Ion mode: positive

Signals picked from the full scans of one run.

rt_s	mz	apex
169	547.949	1.9e4
169	421.672	8.5e3
169	507.820	7.9e3
169	821.407	7.7e3
169	818.369	7.1e3
169	457.266	5.3e3
169	483.912	4.9e3
169	620.306	4.8e3
169	560.596	4.8e3
169	558.307	4.8e3
170	803.376	1.9e4
170	837.407	8.9e3
170	438.181	8.0e3
170	348.207	7.9e3
170	818.383	7.8e3
170	719.374	7.1e3
170	419.211	6.8e3
170	360.841	5.8e3
170	413.180	5.7e3
170	531.312	1.7e4
170	565.801	1.6e4
170	433.883	1.2e4
170	540.753	1.0e4
170	446.728	8.6e3
170	686.349	8.3e3
170	516.743	8.2e3
170	389.725	7.2e3
170	721.880	6.9e3
170	578.839	5.5e3
170	719.689	5.2e3
170	513.047	5.1e3
170	686.005	5.1e3
170	461.241	4.8e3
170	421.233	2.2e4
170	476.305	1.8e4
170	481.263	1.3e4
170	624.792	9.7e3
170	650.323	8.0e3
170	553.291	7.4e3
170	587.066	7.4e3
170	642.335	7.2e3
170	513.299	6.9e3
170	498.943	5.9e3
170	601.793	5.7e3
170	239.966	5.4e3
170	581.299	5.1e3
170	657.337	5.0e3
171	623.886	2.5e4
171	403.524	1.1e4
171	451.918	1.1e4
171	596.307	1.0e4
171	604.786	9.7e3
171	690.362	9.4e3
171	376.209	9.0e3
171	564.333	8.9e3
171	653.844	6.7e3
171	538.331	5.5e3
171	661.315	5.4e3
171	652.821	1.2e4
171	595.793	1.1e4
171	696.337	9.3e3
171	601.675	8.1e3
171	541.247	7.7e3
171	544.314	7.0e3
171	575.334	6.5e3
171	476.738	5.8e3
171	662.338	5.0e3
171	451.260	2.1e4
171	451.010	1.7e4
171	601.008	1.4e4
171	601.350	1.2e4
171	769.906	1.1e4
171	634.982	7.5e3
171	665.327	6.8e3
171	376.560	6.6e3
171	476.490	6.2e3
171	373.244	6.1e3
171	451.762	5.5e3
171	612.333	5.2e3
171	526.253	4.9e3
171	660.348	4.9e3
171	587.780	4.8e3
171	551.289	4.8e3
171	635.650	4.7e3
172	664.314	2.6e4
172	513.947	2.4e4
172	454.243	1.2e4
172	590.304	1.1e4
172	596.050	9.4e3
172	486.940	9.2e3
172	392.187	6.4e3
172	507.238	6.1e3
172	467.212	5.8e3
172	478.275	5.0e3
172	712.326	1.8e4
172	712.993	1.4e4
172	493.914	1.3e4
172	603.331	1.1e4
172	540.287	9.8e3
172	487.282	8.9e3
172	489.255	7.3e3
172	740.364	6.9e3
172	730.406	6.4e3
172	455.859	6.3e3
172	477.933	6.0e3
172	626.313	5.1e3
172	565.604	1.1e4
172	663.804	1.1e4
172	710.299	1.0e4
172	554.264	9.5e3
172	635.314	9.1e3
172	604.322	8.7e3
172	582.235	7.4e3
172	439.941	6.9e3
172	403.214	6.5e3
172	682.780	5.4e3
172	374.627	5.4e3
172	517.506	5.1e3
172	752.717	4.9e3
172	634.824	4.9e3
172	508.727	4.8e3
172	751.901	2.4e4
172	790.888	1.6e4
172	544.296	8.4e3
172	565.311	7.2e3
172	436.664	6.5e3
172	716.304	5.7e3
172	366.637	5.7e3
172	713.317	5.5e3
172	469.500	5.0e3
172	440.269	4.8e3
172	760.397	4.8e3
173	393.201	1.7e4
173	393.452	1.4e4
173	570.798	1.0e4
173	523.932	9.9e3
173	255.942	9.8e3
173	618.286	9.1e3
173	694.328	7.8e3
173	601.819	6.4e3
173	514.586	6.4e3
173	570.547	6.1e3
173	540.579	5.7e3
173	360.189	5.0e3
173	499.596	7.7e3
173	516.698	6.3e3
173	508.303	6.3e3
173	620.301	6.1e3
173	619.316	6.1e3
173	469.748	5.1e3
173	452.278	1.6e4
173	523.272	1.1e4
173	416.248	8.3e3
173	698.366	8.3e3
173	407.740	7.6e3
173	445.261	7.6e3
173	385.243	6.5e3
173	497.728	5.8e3
173	463.925	4.7e3
174	577.552	2.0e4
174	769.732	7.9e3
174	551.782	6.6e3
174	407.225	5.2e3
174	695.365	5.0e3
174	577.298	1.6e4
174	581.308	9.4e3
174	641.024	8.8e3
174	694.874	6.2e3
174	742.865	5.4e3
174	462.742	1.2e4
174	481.278	7.3e3
174	598.282	6.7e3
174	500.658	5.8e3
174	625.312	5.5e3
174	504.951	4.7e3
175	520.332	1.4e4
175	460.272	1.3e4
175	753.378	1.2e4
175	535.285	1.1e4
175	769.389	1.0e4
175	525.284	8.3e3
175	492.724	8.0e3
175	446.260	7.8e3
175	656.630	7.4e3
175	625.321	6.4e3
175	625.568	6.3e3
175	362.209	5.7e3
175	581.060	5.2e3
175	657.308	5.2e3
175	655.818	4.7e3
175	492.975	8.5e3
175	423.257	7.9e3
175	602.306	6.6e3
175	194.156	6.1e3
175	566.767	4.8e3
175	514.793	2.5e4
175	494.276	1.4e4
175	534.270	1.4e4
175	356.514	1.1e4
175	526.282	1.0e4
